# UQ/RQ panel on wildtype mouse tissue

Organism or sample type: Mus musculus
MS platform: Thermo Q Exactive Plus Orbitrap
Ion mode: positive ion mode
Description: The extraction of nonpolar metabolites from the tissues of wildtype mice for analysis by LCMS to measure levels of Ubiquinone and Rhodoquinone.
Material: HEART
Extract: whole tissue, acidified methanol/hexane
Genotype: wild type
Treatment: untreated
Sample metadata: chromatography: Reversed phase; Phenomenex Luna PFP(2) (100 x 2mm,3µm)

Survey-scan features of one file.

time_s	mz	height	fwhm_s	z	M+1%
318	999.748	2.7e4	4	-	-
318	753.498	1.5e4	10	-	-
318	677.480	1.4e4	9	-	-
319	868.703	2.0e4	7	-	-
319	871.735	2.4e4	10	-	-
319	680.668	1.6e4	11	-	-
319	834.601	1.4e4	18	-	-
319	813.623	1.3e4	12	-	-
319	876.805	1.2e4	9	-	-
319	667.687	1.2e4	12	-	-
320	920.712	2.7e4	9	-	-
320	939.750	2.5e4	6	-	-
320	938.728	2.2e4	5	-	-
320	836.584	1.7e4	9	-	-
320	916.790	1.6e4	7	-	-
320	757.461	1.6e4	17	-	-
320	775.575	1.5e4	14	-	-
320	673.511	1.4e4	12	-	-
320	785.577	1.4e4	12	-	-
320	786.598	1.3e4	21	-	-
320	926.709	1.2e4	7	-	-
320	671.471	1.2e4	5	-	-
320	726.465	1.1e4	12	-	-
320	672.530	2.6e4	25	-	-
320	923.780	2.4e4	4	-	-
320	908.672	2.4e4	9	-	-
320	890.806	2.1e4	10	-	-
320	687.400	2.0e4	11	1	31
320	791.540	2.0e4	6	-	-
320	732.548	1.9e4	34	-	-
320	693.466	1.8e4	20	1	29
320	799.581	1.7e4	18	-	-
320	814.664	1.6e4	11	-	-
321	666.695	2.8e4	14	-	-
321	679.485	2.1e4	12	-	-
321	760.579	1.9e4	49	-	-
321	887.740	1.7e4	4	-	-
321	792.555	1.7e4	10	-	-
321	833.598	1.1e4	10	-	-
322	801.595	1.5e4	33	1	69
322	812.631	1.5e4	6	-	-
322	649.423	2.0e4	19	-	-
322	843.702	1.2e4	10	-	-
323	964.680	2.1e4	5	-	-
323	862.753	1.5e4	6	-	-
323	829.628	1.4e4	6	-	-
323	948.713	1.3e4	3	-	-
323	673.521	1.2e4	7	-	-
323	886.712	2.2e4	24	-	-
323	865.688	2.0e4	6	-	-
323	714.444	1.2e4	18	-	-
323	859.693	1.2e4	7	-	-
323	790.565	1.1e4	6	-	-
324	722.489	2.8e4	4	-	-
324	870.721	2.4e4	22	-	-
324	810.538	1.8e4	6	-	-
324	677.465	1.7e4	8	-	-
324	905.636	1.7e4	8	-	-
324	861.616	1.5e4	13	-	-
324	787.602	1.4e4	15	-	-
324	872.746	1.3e4	5	-	-
324	690.519	1.3e4	27	-	-
324	658.636	1.2e4	5	-	-
325	999.743	2.8e4	5	-	-
325	862.761	1.2e4	28	-	-
325	623.505	2.3e4	7	1	48
325	997.804	2.2e4	5	-	-
325	635.455	1.6e4	5	-	-
325	695.501	1.5e4	4	-	-
325	931.662	1.4e4	4	-	-
325	842.678	1.2e4	9	-	-
325	963.707	1.1e4	6	-	-
326	879.590	2.2e4	39	-	-
326	679.477	2.1e4	36	-	-
326	857.657	1.8e4	6	-	-
326	747.531	1.4e4	19	-	-
326	655.493	1.2e4	16	-	-
326	957.707	1.1e4	15	-	-
326	744.557	1.1e4	3	1	73
327	611.355	2.5e4	97	-	-
327	824.593	2.4e4	5	-	-
327	693.455	2.0e4	23	-	-
327	866.705	1.7e4	18	-	-
327	899.752	1.5e4	5	-	-
327	814.648	1.4e4	6	-	-
327	861.492	1.4e4	39	-	-
327	855.635	1.1e4	4	-	-
327	661.490	1.3e4	9	-	-
328	732.558	1.5e4	7	-	-
328	887.678	1.4e4	4	-	-
328	943.723	2.4e4	9	-	-
328	881.644	2.3e4	8	-	-
328	738.540	1.4e4	19	-	-
328	746.558	1.2e4	11	-	-
328	639.412	1.2e4	25	-	-
328	733.548	1.1e4	52	-	-
329	927.741	2.8e4	4	-	-
329	924.742	2.7e4	4	-	-
329	672.519	2.3e4	5	-	-
329	658.507	1.9e4	13	-	-
329	750.529	1.7e4	38	-	-
329	635.467	1.6e4	3	-	-
329	744.574	1.3e4	31	-	-
329	612.505	1.3e4	34	-	-
329	666.681	1.2e4	3	-	-
329	758.570	1.2e4	20	-	-
330	688.523	2.3e4	73	-	-
330	677.473	1.9e4	23	-	-
330	656.509	1.3e4	7	-	-
330	925.707	2.2e4	9	-	-
330	890.658	1.4e4	6	-	-
330	675.488	1.2e4	7	-	-
331	791.547	2.0e4	31	-	-
331	789.510	1.5e4	6	-	-
332	731.413	2.4e4	10	-	-
332	687.383	2.1e4	12	-	-
332	931.680	2.0e4	38	-	-
332	707.474	1.8e4	34	-	-
332	818.473	1.4e4	102	-	-
332	853.555	1.3e4	5	-	-
332	626.589	1.2e4	18	-	-
332	661.481	1.1e4	4	-	-
332	759.574	1.1e4	24	-	-
332	656.521	1.1e4	13	-	-
333	823.581	2.6e4	5	-	-
333	841.691	2.3e4	14	1	66
333	998.813	2.3e4	7	-	-
333	600.473	2.2e4	25	-	-
333	840.683	2.0e4	10	-	-
333	864.630	1.9e4	7	2	84
333	647.475	1.7e4	14	-	-
333	645.497	1.7e4	9	-	-
333	854.554	1.5e4	3	-	-
333	820.602	1.3e4	30	-	-
333	942.726	1.2e4	9	-	-
333	873.697	1.2e4	15	-	-
333	864.621	1.8e4	5	2	90
333	794.618	1.7e4	4	-	-
333	857.667	1.7e4	6	-	-
333	659.515	1.5e4	24	-	-
333	743.434	1.5e4	58	-	-
333	657.509	1.2e4	31	-	-
333	603.443	1.2e4	13	1	62
334	863.618	1.9e4	38	-	-
334	767.529	1.4e4	42	-	-
334	648.471	1.3e4	8	-	-
334	659.510	1.3e4	6	-	-
334	929.714	1.3e4	5	-	-
334	846.628	1.1e4	14	-	-
335	635.455	1.8e4	7	-	-
335	810.551	1.7e4	18	-	-
335	901.696	1.6e4	16	-	-
335	847.651	1.2e4	9	-	-
335	749.536	1.1e4	11	-	-
335	839.661	1.1e4	6	-	-
335	891.684	2.5e4	6	-	-
335	732.549	1.7e4	46	-	-
335	994.714	1.4e4	9	-	-
336	871.736	2.4e4	18	-	-
336	753.509	2.1e4	24	-	-
336	660.494	1.8e4	37	-	-
336	881.659	1.8e4	4	-	-
336	924.788	1.6e4	12	-	-
336	918.686	1.6e4	5	-	-
336	892.676	1.5e4	7	-	-
336	762.559	1.5e4	50	-	-
336	843.714	1.4e4	7	-	-
336	638.648	1.4e4	28	-	-
337	943.709	2.1e4	5	-	-
337	889.655	2.1e4	16	-	-
337	775.572	1.8e4	31	-	-
337	905.650	1.8e4	8	-	-
337	693.466	1.4e4	8	-	-
338	808.599	2.1e4	8	1	81
338	672.533	2.1e4	25	-	-
338	646.641	1.2e4	4	-	-
339	953.733	2.2e4	9	-	-
339	832.633	1.2e4	9	-	-
339	916.807	1.1e4	4	-	-
339	871.746	2.4e4	6	1	51
339	710.512	1.4e4	22	-	-
339	611.616	1.3e4	22	-	-
340	914.779	1.9e4	4	-	-
340	635.468	1.7e4	4	-	-
340	645.506	1.4e4	14	-	-
340	664.654	1.2e4	7	-	-
341	792.577	2.2e4	5	-	-
341	842.685	1.5e4	12	-	-
341	787.600	1.3e4	6	-	-
341	872.737	1.2e4	22	-	-
341	939.731	2.2e4	9	-	-
341	889.645	1.9e4	9	-	-
341	891.668	1.8e4	4	-	-
341	887.707	1.7e4	10	-	-
341	906.644	1.1e4	8	-	-
342	623.506	1.7e4	14	1	47
342	789.512	1.4e4	5	-	-
343	619.425	1.9e4	28	-	-
343	649.423	1.9e4	17	-	-
343	702.535	1.4e4	28	1	60
343	657.509	1.2e4	5	-	-
343	665.582	1.5e4	7	-	-
343	999.812	1.1e4	4	-	-
344	814.644	1.5e4	7	-	-
344	788.501	1.4e4	17	-	-
345	998.819	2.1e4	8	-	-
345	735.527	1.2e4	10	-	-
345	675.500	1.2e4	18	-	-
345	789.527	1.1e4	7	-	-
346	792.568	2.0e4	3	-	-
346	723.519	1.6e4	4	-	-
346	661.495	1.2e4	11	1	46
346	973.811	2.6e4	14	-	-
346	701.401	2.3e4	18	-	-
346	686.541	1.6e4	55	1	50
347	886.701	2.3e4	28	1	76
347	699.403	2.1e4	63	-	-
347	819.602	2.0e4	11	-	-
347	793.587	1.9e4	11	-	-
347	649.437	1.8e4	4	-	-
347	932.692	1.8e4	10	-	-
347	753.497	1.8e4	15	1	45
347	863.610	1.7e4	6	1	57
347	914.731	1.5e4	6	-	-
347	629.495	1.4e4	58	-	-
347	673.510	1.2e4	7	-	-
347	899.715	2.9e4	5	1	62
347	916.676	2.6e4	6	-	-
347	879.594	2.4e4	5	-	-
347	881.647	2.0e4	30	-	-
347	670.421	1.8e4	18	-	-
347	971.737	1.8e4	8	-	-
347	808.618	1.7e4	4	-	-
347	905.638	1.6e4	14	-	-
347	776.579	1.6e4	4	-	-
347	957.713	1.1e4	4	1	84
348	977.756	2.8e4	10	1	82
348	929.758	2.2e4	5	1	55
348	974.814	2.1e4	12	-	-
348	889.664	2.1e4	14	-	-
348	949.822	2.0e4	7	-	-
348	727.457	1.3e4	31	1	50
348	638.664	1.3e4	6	-	-
349	978.752	2.5e4	9	-	-
349	900.698	2.0e4	9	-	-
349	975.791	1.5e4	6	-	-
349	704.517	1.4e4	28	-	-
349	945.219	1.3e4	6	1	90
349	809.634	1.3e4	2	-	-
349	931.699	1.2e4	6	2	71
349	614.490	1.9e4	26	-	-
349	649.520	1.5e4	6	1	64
349	671.468	1.3e4	3	-	-
349	621.629	1.2e4	9	1	64
349	633.450	1.2e4	31	-	-
349	700.554	1.2e4	32	-	-
350	983.685	1.8e4	12	1	68
351	908.695	1.7e4	4	-	-
351	767.532	1.4e4	12	-	-
351	751.506	1.3e4	14	-	-
351	714.439	1.2e4	9	-	-
351	687.402	1.3e4	6	1	55
351	965.720	1.3e4	4	-	-
352	796.539	1.4e4	22	-	-
352	961.706	1.5e4	3	-	-
352	787.606	1.3e4	7	-	-
352	855.645	1.2e4	4	-	-
353	959.692	2.2e4	7	-	-
354	844.749	1.9e4	6	-	-
354	879.744	1.8e4	5	-	-
354	961.689	1.7e4	5	-	-
354	721.495	1.3e4	8	-	-
354	797.646	1.3e4	10	-	-
354	703.535	1.1e4	10	-	-
355	879.767	1.8e4	4	-	-
355	849.702	1.8e4	5	1	72
355	619.433	1.5e4	9	-	-
355	877.709	1.3e4	6	-	-
355	799.572	1.3e4	6	-	-
355	928.736	2.9e4	10	-	-
355	649.432	2.6e4	6	1	48
355	647.479	1.7e4	14	-	-
355	841.667	1.5e4	16	-	-
355	691.497	1.2e4	3	-	-
355	705.502	1.2e4	14	-	-
355	714.447	1.2e4	8	-	-
356	924.810	2.5e4	6	-	-
356	908.683	2.4e4	32	-	-
356	819.593	1.7e4	18	1	54
356	723.507	1.6e4	18	1	53
356	801.594	1.5e4	9	-	-
356	786.605	1.4e4	14	-	-
356	889.652	1.4e4	5	-	-
356	633.443	1.3e4	7	-	-
356	748.538	1.2e4	10	-	-
356	789.526	1.1e4	9	-	-
357	840.671	1.7e4	11	-	-
357	771.647	2.7e4	10	-	-
357	795.630	2.5e4	10	-	-
357	929.727	2.3e4	11	-	-
357	757.458	2.1e4	18	-	-
357	693.455	1.7e4	10	-	-
357	863.612	1.6e4	4	-	-
358	872.775	1.6e4	6	-	-
358	887.704	1.5e4	10	-	-
358	814.650	1.4e4	32	-	-
358	802.590	1.2e4	7	-	-
359	635.463	1.7e4	14	-	-
359	772.638	1.7e4	10	-	-
359	658.505	1.6e4	7	-	-
359	941.715	2.0e4	14	-	-
359	727.469	1.6e4	8	-	-
359	801.607	1.5e4	18	-	-
359	777.572	1.2e4	34	-	-
359	701.557	1.1e4	6	-	-
359	880.610	1.1e4	8	-	-
360	884.689	2.7e4	13	-	-
360	915.707	2.0e4	19	-	-
360	857.663	1.5e4	12	-	-
360	783.153	1.5e4	7	-	-
360	956.743	1.1e4	8	-	-
360	972.763	1.9e4	5	-	-
360	727.461	1.4e4	20	-	-
360	714.583	1.4e4	8	1	55
360	930.735	1.3e4	9	-	-
360	665.585	1.2e4	11	-	-
360	854.593	1.1e4	10	-	-
361	651.543	1.9e4	7	1	54
361	787.606	1.2e4	4	-	-
361	699.411	1.1e4	8	-	-
362	974.813	2.0e4	4	-	-
362	651.535	1.7e4	5	-	-
362	940.749	1.6e4	45	-	-
362	726.459	1.6e4	11	-	-
363	605.418	1.7e4	4	-	-
363	843.693	1.2e4	7	-	-
363	689.520	1.1e4	29	-	-
364	753.505	1.9e4	9	-	-
364	819.602	1.5e4	15	-	-
364	757.454	1.4e4	11	-	-
364	639.409	1.2e4	18	-	-
365	600.471	2.3e4	27	-	-
365	879.617	1.8e4	12	-	-
365	776.569	1.8e4	32	-	-
365	865.677	1.8e4	5	-	-
365	649.430	1.8e4	8	-	-
365	792.566	1.8e4	17	-	-
365	670.425	1.6e4	43	-	-
365	863.608	1.5e4	4	-	-
365	788.622	1.2e4	9	-	-
365	710.515	1.2e4	9	-	-
365	751.517	1.2e4	5	-	-
365	700.442	1.1e4	3	-	-
365	681.492	2.3e4	19	1	35
365	985.702	1.3e4	33	1	72
365	626.578	1.2e4	7	-	-
366	688.525	2.0e4	162	-	-
366	925.683	1.1e4	3	-	-
367	901.727	2.8e4	4	-	-
367	619.428	2.1e4	47	-	-
367	750.516	1.6e4	4	-	-
367	793.589	1.5e4	6	-	-
367	705.509	1.2e4	5	-	-
367	799.587	1.1e4	21	-	-
367	621.437	2.8e4	14	-	-
367	871.729	2.0e4	10	-	-
367	914.739	1.9e4	20	-	-
367	931.682	1.6e4	9	1	64
367	693.467	1.5e4	10	-	-
367	694.637	1.5e4	4	-	-
368	810.559	1.6e4	3	-	-
368	635.452	1.4e4	4	-	-
368	626.586	1.8e4	4	-	-
368	686.543	1.5e4	137	-	-
368	642.605	1.5e4	6	-	-
368	655.607	1.5e4	35	-	-
369	863.716	2.1e4	4	-	-
369	887.696	1.4e4	10	-	-
369	796.544	1.4e4	8	1	76
369	770.606	1.2e4	6	-	-
370	865.682	1.9e4	15	-	-
370	926.699	1.3e4	4	-	-
370	671.464	1.1e4	6	-	-
370	767.527	1.4e4	20	-	-
370	864.700	1.3e4	4	-	-
370	866.700	1.2e4	6	-	-
371	636.589	2.5e4	38	-	-
371	667.614	1.3e4	18	-	-
371	622.430	1.2e4	27	-	-
371	648.477	1.2e4	9	-	-
371	845.616	1.1e4	12	-	-
372	947.739	2.1e4	7	-	-
372	886.688	2.0e4	7	-	-
372	775.579	1.8e4	12	-	-
372	905.631	1.6e4	6	-	-
372	705.498	1.1e4	6	-	-
373	642.599	1.5e4	20	-	-
373	981.798	1.4e4	6	-	-
373	637.600	1.3e4	25	-	-
373	942.710	1.2e4	7	-	-
